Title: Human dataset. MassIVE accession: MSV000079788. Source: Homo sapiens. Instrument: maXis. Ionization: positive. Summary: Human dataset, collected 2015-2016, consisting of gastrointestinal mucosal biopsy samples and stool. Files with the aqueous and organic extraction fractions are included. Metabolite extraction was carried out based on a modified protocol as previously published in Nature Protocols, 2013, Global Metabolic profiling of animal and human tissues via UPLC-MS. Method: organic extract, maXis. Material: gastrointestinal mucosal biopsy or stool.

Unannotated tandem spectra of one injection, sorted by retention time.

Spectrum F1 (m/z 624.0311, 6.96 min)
m/z 477.988 | 54; 540.004 | 122; 558.015 | 48; 622.028 | 999

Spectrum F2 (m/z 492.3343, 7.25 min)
m/z 155.005 | 217; 191.843 | 74; 198.935 | 77; 248.964 | 86; 275.280 | 88; 320.325 | 999; 321.329 | 301; 322.331 | 79; 338.333 | 405; 339.217 | 115; 339.337 | 95; 391.778 | 79; 393.310 | 75; 403.894 | 87; 418.299 | 95; 474.327 | 89; 478.310 | 89; 492.331 | 151

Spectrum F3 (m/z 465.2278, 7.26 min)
m/z 134.085 | 34; 159.965 | 37; 183.021 | 34; 184.068 | 37; 203.008 | 40; 211.056 | 44; 230.884 | 34; 294.315 | 115; 299.958 | 33; 309.112 | 84; 311.111 | 34; 332.125 | 36; 333.138 | 38; 409.166 | 184; 410.168 | 83; 450.204 | 38; 463.294 | 65; 465.228 | 999

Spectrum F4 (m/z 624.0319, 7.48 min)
m/z 477.989 | 50; 540.005 | 112; 558.014 | 49; 622.029 | 999

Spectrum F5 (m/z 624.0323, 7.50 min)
m/z 393.969 | 40; 477.988 | 61; 540.004 | 116; 558.015 | 45; 622.028 | 999

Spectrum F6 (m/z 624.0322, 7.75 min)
m/z 477.988 | 53; 540.004 | 128; 622.028 | 999

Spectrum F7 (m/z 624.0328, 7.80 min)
m/z 477.988 | 65; 540.005 | 135; 558.013 | 51; 622.029 | 999

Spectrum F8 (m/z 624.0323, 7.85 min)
m/z 477.988 | 51; 540.005 | 119; 622.029 | 999

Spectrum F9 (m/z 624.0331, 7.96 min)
m/z 393.969 | 43; 477.988 | 51; 540.004 | 121; 558.015 | 42; 622.029 | 999

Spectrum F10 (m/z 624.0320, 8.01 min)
m/z 477.987 | 56; 540.005 | 126; 558.015 | 44; 622.028 | 999

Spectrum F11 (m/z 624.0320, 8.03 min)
m/z 477.988 | 60; 540.005 | 149; 558.014 | 54; 622.028 | 999

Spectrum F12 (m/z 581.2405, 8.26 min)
m/z 163.146 | 88; 184.070 | 97; 209.032 | 88; 240.046 | 115; 280.244 | 93; 295.190 | 93; 319.112 | 90; 337.021 | 211; 337.190 | 115; 393.083 | 283; 413.055 | 152; 469.115 | 390; 470.119 | 244; 525.177 | 999; 526.179 | 248; 579.333 | 118; 579.363 | 114; 581.238 | 144

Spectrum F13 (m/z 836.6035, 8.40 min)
m/z 146.979 | 50; 161.091 | 51; 168.006 | 51; 173.078 | 48; 184.072 | 999; 185.074 | 167; 289.288 | 53; 341.305 | 51; 349.143 | 54; 399.785 | 51; 505.227 | 57; 546.746 | 49; 577.524 | 132; 578.518 | 75; 639.020 | 48; 653.560 | 74; 747.437 | 54; 836.599 | 71

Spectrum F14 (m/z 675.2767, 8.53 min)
m/z 107.962 | 67; 145.102 | 83; 166.064 | 87; 171.008 | 85; 184.071 | 368; 205.110 | 78; 217.027 | 71; 278.955 | 66; 287.030 | 63; 289.900 | 69; 329.049 | 95; 349.262 | 69; 375.118 | 68; 409.176 | 150; 471.145 | 182; 491.079 | 74; 563.092 | 74; 675.279 | 999

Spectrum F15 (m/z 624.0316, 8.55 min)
m/z 475.992 | 42; 477.988 | 61; 540.005 | 127; 558.014 | 46; 622.028 | 999

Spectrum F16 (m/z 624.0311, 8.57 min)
m/z 477.987 | 52; 540.004 | 127; 558.015 | 42; 622.028 | 999

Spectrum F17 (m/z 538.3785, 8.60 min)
m/z 98.983 | 79; 103.045 | 66; 109.099 | 175; 114.091 | 64; 152.010 | 83; 165.161 | 62; 191.024 | 60; 198.053 | 66; 216.060 | 149; 239.115 | 68; 257.138 | 67; 268.165 | 60; 272.118 | 65; 366.363 | 197; 397.361 | 999; 398.368 | 251; 468.301 | 75; 497.344 | 62

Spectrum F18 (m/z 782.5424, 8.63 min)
m/z 124.995 | 50; 146.976 | 370; 184.067 | 999; 577.499 | 113; 578.502 | 44; 599.480 | 176; 600.485 | 77; 723.469 | 129; 724.474 | 91; 782.542 | 166

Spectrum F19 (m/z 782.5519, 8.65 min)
m/z 124.997 | 51; 146.979 | 282; 184.070 | 999; 185.074 | 44; 577.506 | 125; 599.488 | 128; 600.491 | 62; 723.481 | 142; 724.484 | 55; 782.553 | 179

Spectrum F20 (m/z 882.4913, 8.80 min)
m/z 181.034 | 119; 184.073 | 946; 186.073 | 183; 207.102 | 112; 209.998 | 112; 246.902 | 163; 265.269 | 158; 291.242 | 114; 297.987 | 114; 305.979 | 999; 306.976 | 119; 392.300 | 110; 478.405 | 125; 504.349 | 192; 577.523 | 134; 599.482 | 114; 603.536 | 112; 882.486 | 295

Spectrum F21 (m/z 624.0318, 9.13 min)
m/z 477.987 | 47; 540.005 | 102; 558.014 | 46; 622.029 | 999

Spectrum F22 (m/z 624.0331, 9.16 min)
m/z 477.989 | 48; 540.005 | 136; 558.015 | 41; 622.029 | 999

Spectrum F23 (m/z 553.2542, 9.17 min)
m/z 104.106 | 88; 203.017 | 88; 238.084 | 77; 240.102 | 80; 260.971 | 77; 265.989 | 80; 295.125 | 83; 301.204 | 135; 313.206 | 136; 343.192 | 83; 396.216 | 91; 419.180 | 167; 468.075 | 77; 475.475 | 95; 478.329 | 174; 502.354 | 117; 506.359 | 115; 553.256 | 999

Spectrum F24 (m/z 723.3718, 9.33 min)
m/z 125.003 | 152; 138.055 | 180; 168.068 | 164; 184.074 | 999; 185.080 | 228; 186.078 | 124; 204.088 | 232; 205.091 | 95; 252.269 | 194; 260.011 | 120; 264.272 | 225; 278.015 | 127; 279.010 | 114; 297.011 | 102; 303.003 | 89; 339.220 | 144; 347.036 | 89; 422.063 | 113

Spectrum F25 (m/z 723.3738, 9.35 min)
m/z 138.055 | 261; 144.064 | 113; 168.067 | 97; 184.074 | 999; 185.071 | 203; 186.076 | 122; 187.079 | 110; 204.089 | 222; 217.073 | 109; 256.010 | 92; 264.267 | 178; 279.006 | 138; 291.004 | 189; 392.048 | 93; 422.061 | 181; 518.496 | 202; 536.502 | 152; 720.546 | 119

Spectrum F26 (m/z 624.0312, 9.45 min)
m/z 393.970 | 41; 475.992 | 51; 477.988 | 67; 540.004 | 139; 558.016 | 48; 622.028 | 999

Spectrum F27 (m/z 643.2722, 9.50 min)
m/z 113.970 | 46; 157.979 | 48; 173.016 | 46; 184.071 | 135; 187.037 | 49; 208.016 | 56; 250.117 | 49; 256.081 | 47; 262.257 | 53; 274.059 | 49; 353.175 | 54; 363.329 | 65; 391.146 | 49; 453.377 | 47; 459.271 | 51; 623.316 | 64; 624.285 | 47; 643.271 | 999

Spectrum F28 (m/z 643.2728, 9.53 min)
m/z 169.122 | 37; 184.037 | 41; 185.039 | 38; 198.988 | 45; 236.943 | 43; 327.240 | 42; 336.211 | 39; 350.907 | 38; 375.155 | 57; 376.165 | 57; 449.778 | 38; 514.460 | 45; 520.319 | 40; 545.101 | 41; 578.516 | 37; 623.302 | 42; 641.413 | 50; 643.274 | 999

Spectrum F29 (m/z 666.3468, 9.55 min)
m/z 160.908 | 173; 163.109 | 139; 184.067 | 291; 185.071 | 137; 248.071 | 135; 289.930 | 135; 344.093 | 152; 432.793 | 154; 452.705 | 150; 475.913 | 145; 504.334 | 188; 557.997 | 207; 565.218 | 160; 621.289 | 999; 622.012 | 784; 622.293 | 276; 623.013 | 188; 623.287 | 154

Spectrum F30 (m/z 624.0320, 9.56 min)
m/z 477.988 | 61; 540.005 | 140; 558.017 | 41; 622.028 | 999

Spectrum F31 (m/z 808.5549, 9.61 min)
m/z 146.977 | 187; 184.067 | 999; 185.070 | 55; 603.516 | 76; 625.494 | 128; 749.480 | 108; 808.553 | 167

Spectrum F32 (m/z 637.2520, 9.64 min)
m/z 147.104 | 74; 239.026 | 51; 336.995 | 260; 337.999 | 55; 393.053 | 387; 394.055 | 109; 469.078 | 74; 525.135 | 394; 526.139 | 90; 581.194 | 999; 582.197 | 315; 583.199 | 57; 637.252 | 304

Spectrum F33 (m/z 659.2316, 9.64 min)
m/z 165.078 | 15; 166.050 | 16; 184.058 | 29; 184.086 | 15; 195.085 | 14; 203.117 | 14; 225.909 | 14; 252.267 | 18; 281.121 | 16; 310.156 | 15; 332.221 | 18; 391.129 | 23; 393.064 | 15; 581.187 | 18; 582.198 | 16; 583.199 | 44; 638.264 | 14; 659.232 | 999

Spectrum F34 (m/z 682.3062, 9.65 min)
m/z 184.058 | 99; 282.252 | 104; 336.997 | 151; 337.999 | 116; 393.057 | 225; 394.054 | 174; 395.059 | 113; 470.076 | 106; 525.134 | 355; 526.136 | 189; 527.145 | 109; 581.193 | 391; 582.196 | 999; 583.203 | 262; 637.250 | 333; 638.255 | 393; 639.256 | 429; 680.403 | 100

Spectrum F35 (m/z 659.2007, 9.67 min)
m/z 247.179 | 6; 336.982 | 13; 391.112 | 21; 392.118 | 7; 393.036 | 6; 395.041 | 9; 526.114 | 13; 527.112 | 12; 581.168 | 17; 582.168 | 18; 583.171 | 30; 584.175 | 7; 637.224 | 10; 638.222 | 15; 639.227 | 21; 639.330 | 7; 640.230 | 10; 659.201 | 999

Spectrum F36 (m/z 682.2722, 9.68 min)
m/z 147.097 | 62; 336.980 | 192; 337.985 | 87; 393.036 | 260; 394.038 | 164; 395.040 | 79; 470.061 | 58; 525.111 | 144; 526.114 | 250; 527.116 | 95; 581.164 | 470; 582.170 | 999; 583.172 | 375; 584.172 | 90; 637.221 | 211; 638.223 | 796; 639.225 | 295; 640.233 | 71

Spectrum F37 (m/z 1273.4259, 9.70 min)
m/z 525.106 | 50; 581.161 | 446; 582.164 | 133; 637.216 | 999; 638.219 | 369; 639.222 | 106

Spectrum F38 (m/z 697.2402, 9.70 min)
m/z 393.032 | 46; 525.105 | 58; 581.161 | 264; 582.162 | 89; 637.215 | 194; 638.216 | 63; 659.195 | 999; 660.198 | 237

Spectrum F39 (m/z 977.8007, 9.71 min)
m/z 581.159 | 77; 637.215 | 163; 638.215 | 51; 659.194 | 999; 660.197 | 479; 661.200 | 113

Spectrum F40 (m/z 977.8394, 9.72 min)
m/z 581.180 | 57; 637.243 | 142; 638.241 | 103; 659.222 | 999; 660.223 | 430; 661.228 | 64

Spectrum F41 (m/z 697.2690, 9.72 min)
m/z 393.046 | 56; 525.129 | 82; 581.185 | 210; 582.186 | 57; 637.244 | 137; 659.221 | 999; 660.223 | 216

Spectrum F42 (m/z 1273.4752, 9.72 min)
m/z 172.033 | 119; 184.053 | 237; 204.065 | 121; 213.109 | 190; 237.126 | 127; 296.084 | 131; 449.308 | 127; 520.550 | 127; 581.184 | 649; 582.187 | 548; 617.442 | 136; 635.301 | 129; 637.240 | 999; 637.341 | 198; 638.246 | 722; 638.341 | 129; 639.252 | 241; 825.170 | 135

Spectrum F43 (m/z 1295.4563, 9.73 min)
m/z 184.055 | 109; 525.132 | 56; 581.180 | 62; 603.467 | 51; 637.242 | 161; 638.236 | 71; 640.205 | 55; 659.051 | 51; 659.221 | 999; 660.223 | 437; 661.227 | 73; 678.240 | 42; 701.205 | 40; 760.498 | 49; 808.523 | 58; 809.475 | 42; 1295.458 | 60

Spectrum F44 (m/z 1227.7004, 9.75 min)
m/z 168.056 | 107; 184.065 | 121; 186.068 | 203; 204.076 | 864; 205.080 | 141; 256.246 | 116; 264.257 | 391; 282.271 | 87; 366.117 | 204; 367.126 | 94; 502.473 | 188; 503.478 | 128; 520.483 | 999; 521.486 | 359; 538.492 | 169; 682.525 | 93; 844.571 | 87; 1006.625 | 118

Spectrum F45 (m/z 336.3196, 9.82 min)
m/z 95.087 | 53; 97.060 | 69; 98.985 | 168; 104.103 | 74; 107.080 | 55; 109.098 | 61; 124.996 | 234; 149.126 | 68; 154.119 | 53; 166.060 | 77; 184.069 | 999; 236.234 | 455; 237.237 | 55; 264.262 | 212; 265.266 | 70; 301.280 | 52; 301.368 | 53; 319.291 | 69

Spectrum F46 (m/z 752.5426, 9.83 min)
m/z 109.099 | 172; 123.116 | 225; 171.114 | 244; 184.068 | 999; 185.076 | 139; 192.005 | 131; 203.172 | 182; 265.275 | 126; 307.292 | 166; 361.265 | 873; 362.273 | 240; 363.284 | 141; 389.291 | 139; 392.288 | 236; 506.352 | 154; 577.503 | 143; 578.502 | 135; 611.528 | 230

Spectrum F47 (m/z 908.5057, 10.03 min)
m/z 184.072 | 351; 185.075 | 190; 204.089 | 98; 231.130 | 100; 249.995 | 98; 268.002 | 97; 283.019 | 457; 305.978 | 999; 306.982 | 98; 307.978 | 164; 309.989 | 97; 337.271 | 108; 502.321 | 137; 603.533 | 110; 604.524 | 130; 628.528 | 146; 809.592 | 117; 908.506 | 454

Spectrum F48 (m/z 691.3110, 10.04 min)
m/z 95.086 | 109; 109.060 | 102; 140.070 | 129; 147.113 | 107; 181.082 | 111; 184.070 | 210; 258.032 | 97; 313.267 | 118; 331.187 | 99; 339.216 | 111; 375.087 | 107; 385.168 | 101; 446.063 | 97; 471.932 | 97; 574.418 | 99; 578.184 | 99; 580.661 | 102; 691.310 | 999

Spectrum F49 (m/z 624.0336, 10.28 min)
m/z 393.969 | 41; 477.988 | 71; 540.006 | 138; 558.014 | 53; 622.028 | 999

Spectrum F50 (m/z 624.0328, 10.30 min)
m/z 393.970 | 45; 477.990 | 65; 540.005 | 143; 558.015 | 42; 622.029 | 999

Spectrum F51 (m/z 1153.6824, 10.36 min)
m/z 167.024 | 50; 264.260 | 746; 265.261 | 177; 274.084 | 267; 282.270 | 115; 283.266 | 49; 292.094 | 169; 490.474 | 52; 502.483 | 199; 503.485 | 87; 520.491 | 999; 521.492 | 440; 682.539 | 343; 683.541 | 146; 684.533 | 56; 700.561 | 69; 844.587 | 63; 1135.669 | 50

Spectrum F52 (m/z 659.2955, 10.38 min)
m/z 184.062 | 24; 192.969 | 24; 274.082 | 31; 274.141 | 27; 283.143 | 23; 306.901 | 27; 318.390 | 25; 337.075 | 23; 342.193 | 23; 358.205 | 27; 394.059 | 25; 421.148 | 30; 447.369 | 29; 451.229 | 23; 505.324 | 24; 630.323 | 30; 639.312 | 35; 659.294 | 999

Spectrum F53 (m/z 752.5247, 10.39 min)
m/z 121.098 | 181; 123.109 | 171; 124.996 | 178; 138.049 | 190; 172.113 | 202; 184.066 | 811; 203.168 | 299; 264.257 | 448; 265.249 | 241; 277.211 | 173; 307.283 | 292; 361.258 | 999; 362.260 | 431; 363.276 | 424; 392.275 | 483; 393.280 | 229; 577.496 | 234; 613.530 | 215

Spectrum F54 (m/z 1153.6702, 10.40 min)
m/z 184.064 | 90; 252.257 | 103; 264.257 | 791; 265.260 | 173; 274.080 | 263; 275.085 | 89; 282.269 | 158; 292.090 | 151; 490.477 | 81; 502.477 | 285; 503.480 | 128; 520.486 | 999; 521.487 | 265; 522.493 | 96; 682.533 | 206; 683.537 | 93; 844.584 | 81; 1135.650 | 87

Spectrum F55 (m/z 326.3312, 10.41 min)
m/z 102.089 | 84; 111.074 | 87; 137.122 | 71; 192.865 | 74; 199.931 | 73; 205.959 | 72; 215.885 | 88; 220.861 | 91; 229.275 | 66; 233.885 | 107; 238.869 | 101; 243.878 | 69; 248.243 | 78; 256.256 | 376; 258.926 | 67; 281.096 | 69; 285.270 | 75; 326.331 | 999

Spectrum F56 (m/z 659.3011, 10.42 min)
m/z 99.041 | 64; 128.053 | 67; 128.977 | 67; 133.061 | 80; 139.068 | 72; 151.141 | 69; 177.002 | 73; 184.070 | 229; 204.081 | 75; 207.995 | 94; 267.933 | 65; 284.271 | 69; 292.293 | 78; 309.319 | 76; 408.232 | 73; 606.543 | 65; 639.329 | 91; 659.304 | 999

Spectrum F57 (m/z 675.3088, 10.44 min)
m/z 115.952 | 48; 118.081 | 47; 132.859 | 59; 138.052 | 45; 141.122 | 45; 184.071 | 104; 185.077 | 45; 189.107 | 44; 321.012 | 43; 335.179 | 53; 350.292 | 45; 367.197 | 68; 393.285 | 45; 420.503 | 48; 643.291 | 105; 645.290 | 47; 668.740 | 50; 675.311 | 999

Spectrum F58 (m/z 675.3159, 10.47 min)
m/z 174.990 | 104; 181.899 | 85; 184.031 | 85; 184.072 | 374; 212.049 | 86; 226.072 | 92; 264.267 | 292; 282.268 | 78; 292.306 | 193; 326.914 | 117; 345.102 | 122; 347.188 | 83; 351.248 | 79; 389.145 | 79; 397.221 | 95; 488.409 | 125; 561.382 | 92; 675.317 | 999

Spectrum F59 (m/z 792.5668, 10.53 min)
m/z 125.001 | 54; 184.073 | 999; 185.076 | 325; 186.078 | 175; 265.255 | 97; 267.267 | 74; 341.306 | 48; 352.282 | 52; 354.300 | 47; 605.547 | 615; 606.550 | 413; 607.558 | 91

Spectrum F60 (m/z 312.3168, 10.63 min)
m/z 103.955 | 111; 124.083 | 92; 129.063 | 86; 134.960 | 88; 135.964 | 86; 156.979 | 97; 177.988 | 86; 189.164 | 116; 200.852 | 104; 213.114 | 122; 231.064 | 100; 239.039 | 88; 271.162 | 85; 284.708 | 90; 294.958 | 113; 295.159 | 92; 299.106 | 123; 312.318 | 999

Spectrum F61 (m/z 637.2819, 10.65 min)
m/z 147.111 | 95; 159.078 | 55; 184.066 | 85; 215.137 | 70; 241.185 | 37; 264.254 | 33; 287.129 | 42; 295.105 | 40; 313.106 | 41; 369.160 | 41; 393.076 | 39; 449.133 | 287; 450.135 | 89; 451.129 | 40; 581.222 | 189; 582.229 | 66; 635.456 | 41; 637.281 | 999

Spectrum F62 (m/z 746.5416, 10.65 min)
m/z 137.126 | 70; 149.127 | 46; 175.147 | 53; 184.067 | 989; 185.069 | 44; 247.234 | 43; 263.229 | 49; 265.245 | 82; 267.257 | 73; 308.286 | 86; 310.299 | 46; 339.281 | 84; 577.496 | 78; 603.513 | 205; 604.512 | 75; 605.528 | 999; 606.530 | 393; 607.532 | 91

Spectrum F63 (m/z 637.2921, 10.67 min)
m/z 147.115 | 54; 159.078 | 39; 173.177 | 37; 215.140 | 45; 239.041 | 56; 241.048 | 37; 243.164 | 50; 271.202 | 72; 272.209 | 37; 282.276 | 49; 287.155 | 41; 433.310 | 39; 449.141 | 333; 450.142 | 42; 451.160 | 45; 581.233 | 181; 582.241 | 52; 637.291 | 999

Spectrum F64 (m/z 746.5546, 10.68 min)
m/z 95.082 | 62; 109.098 | 56; 121.100 | 63; 135.113 | 41; 184.069 | 999; 185.071 | 101; 247.234 | 42; 267.264 | 63; 308.290 | 45; 339.286 | 54; 341.294 | 45; 577.506 | 43; 603.522 | 112; 604.523 | 62; 605.538 | 733; 606.541 | 377; 607.546 | 90

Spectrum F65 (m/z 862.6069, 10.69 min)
m/z 184.069 | 132; 252.261 | 109; 264.263 | 999; 265.266 | 195; 282.273 | 193; 490.492 | 52; 502.487 | 96; 503.494 | 50; 520.498 | 447; 521.502 | 240; 522.504 | 40; 603.520 | 43; 605.534 | 100; 844.594 | 100; 845.600 | 57

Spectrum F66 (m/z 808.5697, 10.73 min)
m/z 146.979 | 435; 184.070 | 999; 603.523 | 117; 604.529 | 49; 625.506 | 340; 626.509 | 151; 749.497 | 247; 750.493 | 151; 808.570 | 440

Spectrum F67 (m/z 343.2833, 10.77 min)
m/z 124.998 | 199; 166.063 | 59; 184.072 | 999; 185.074 | 101; 236.235 | 42; 264.266 | 665; 265.269 | 124

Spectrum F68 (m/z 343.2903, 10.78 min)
m/z 98.984 | 78; 125.000 | 291; 184.075 | 999; 185.080 | 54; 256.259 | 41; 264.271 | 704; 265.273 | 86

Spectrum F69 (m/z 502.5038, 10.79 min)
m/z 133.103 | 134; 145.111 | 141; 163.151 | 97; 175.153 | 123; 184.074 | 146; 185.000 | 119; 231.172 | 152; 241.995 | 99; 247.937 | 135; 264.273 | 999; 265.270 | 145; 304.079 | 99; 314.038 | 99; 353.249 | 155; 362.257 | 157; 362.764 | 124; 437.255 | 117; 439.040 | 110

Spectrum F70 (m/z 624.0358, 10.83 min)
m/z 393.971 | 49; 455.988 | 41; 477.992 | 74; 540.008 | 145; 558.019 | 49; 622.032 | 999

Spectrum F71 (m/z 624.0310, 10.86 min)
m/z 393.969 | 44; 477.988 | 53; 540.004 | 134; 558.013 | 40; 622.028 | 999

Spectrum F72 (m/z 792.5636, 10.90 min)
m/z 111.116 | 42; 184.072 | 688; 185.077 | 106; 186.077 | 47; 247.244 | 40; 265.252 | 59; 267.265 | 62; 339.286 | 89; 341.301 | 55; 352.284 | 126; 605.549 | 999; 606.552 | 420; 607.556 | 121

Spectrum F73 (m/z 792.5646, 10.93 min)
m/z 95.083 | 41; 184.073 | 654; 185.076 | 119; 186.078 | 66; 247.241 | 50; 265.253 | 106; 267.267 | 46; 339.288 | 72; 341.304 | 105; 352.284 | 93; 353.292 | 41; 605.548 | 999; 606.552 | 503; 607.552 | 108

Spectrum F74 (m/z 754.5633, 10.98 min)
m/z 124.999 | 74; 175.108 | 50; 184.072 | 999; 185.075 | 47; 189.159 | 43; 203.180 | 77; 294.317 | 54; 361.272 | 283; 362.277 | 66; 363.288 | 245; 389.320 | 41; 392.296 | 70; 466.318 | 42; 615.490 | 41
